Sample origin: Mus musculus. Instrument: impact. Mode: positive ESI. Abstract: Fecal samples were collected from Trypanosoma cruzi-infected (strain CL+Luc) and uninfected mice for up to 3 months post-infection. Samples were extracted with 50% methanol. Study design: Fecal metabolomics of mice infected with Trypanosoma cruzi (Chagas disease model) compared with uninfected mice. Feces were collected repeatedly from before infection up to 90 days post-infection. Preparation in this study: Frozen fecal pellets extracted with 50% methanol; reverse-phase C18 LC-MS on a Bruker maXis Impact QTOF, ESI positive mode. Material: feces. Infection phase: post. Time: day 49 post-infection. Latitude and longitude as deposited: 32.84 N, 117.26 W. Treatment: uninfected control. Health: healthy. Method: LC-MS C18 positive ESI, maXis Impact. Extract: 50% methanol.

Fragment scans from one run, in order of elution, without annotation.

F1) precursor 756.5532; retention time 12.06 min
117.095 718
402.261 693
409.268 798
431.283 999
438.288 740
467.310 839
489.324 744
496.332 818
518.342 762
737.502 679

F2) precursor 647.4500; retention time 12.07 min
117.095 202
460.303 254
482.318 222
496.332 221
583.392 211
644.938 938
645.181 999
645.438 910
645.679 377
645.931 351

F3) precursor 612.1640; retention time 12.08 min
87.048 60
158.969 55
226.956 44
388.244 50
395.256 39
405.252 40
409.267 45
475.308 48
533.354 43
612.164 999

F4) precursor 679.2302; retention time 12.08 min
117.095 459
438.289 476
438.795 434
467.312 452
496.332 775
525.353 467
659.446 632
659.694 948
659.944 828
677.410 999

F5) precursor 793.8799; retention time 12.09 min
117.095 75
175.137 57
453.294 57
467.311 61
482.317 65
496.329 54
744.844 175
745.180 162
745.519 70
793.880 999

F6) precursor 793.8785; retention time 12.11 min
117.095 53
424.277 48
482.315 70
496.331 56
511.335 57
737.501 49
744.848 110
745.179 118
745.517 78
793.880 999

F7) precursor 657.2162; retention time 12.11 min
133.090 586
175.136 783
438.291 999
446.288 603
467.310 591
496.332 654
525.352 832
540.361 580
547.361 499
599.395 678

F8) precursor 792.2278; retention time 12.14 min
117.096 898
157.127 691
175.138 628
424.277 650
453.293 658
679.463 500
737.499 552
744.847 676
745.179 999
745.520 552

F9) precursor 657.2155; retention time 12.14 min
117.096 892
409.269 790
431.278 795
438.286 750
460.301 864
467.314 890
489.322 918
496.332 859
525.352 883
570.372 999

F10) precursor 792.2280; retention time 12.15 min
117.095 759
175.136 689
424.274 733
438.291 811
453.295 758
482.316 638
511.338 825
540.359 669
744.846 665
745.179 999

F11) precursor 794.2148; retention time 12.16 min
117.096 90
175.137 70
453.296 68
467.310 72
482.316 81
511.336 74
540.357 78
744.846 96
745.179 114
794.215 999

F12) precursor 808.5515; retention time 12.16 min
99.086 57
117.095 51
175.138 59
409.269 41
438.289 54
446.284 51
447.295 45
475.312 45
504.329 50
808.553 999

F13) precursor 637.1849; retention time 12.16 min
226.955 119
447.295 110
467.311 100
496.333 121
525.356 96
554.377 155
633.929 171
634.175 396
634.429 274
637.185 999

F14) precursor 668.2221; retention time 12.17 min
409.269 609
467.313 584
496.334 439
505.322 445
525.347 478
621.409 459
648.691 590
665.955 603
666.208 999
666.459 719

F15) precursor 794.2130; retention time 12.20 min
99.085 48
409.267 58
438.290 60
453.296 49
496.331 53
511.337 66
540.356 51
745.176 75
745.514 60
794.213 999

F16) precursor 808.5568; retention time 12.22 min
99.084 33
117.095 52
157.127 41
417.268 60
446.286 39
496.331 31
504.335 29
562.367 35
679.460 45
808.556 999
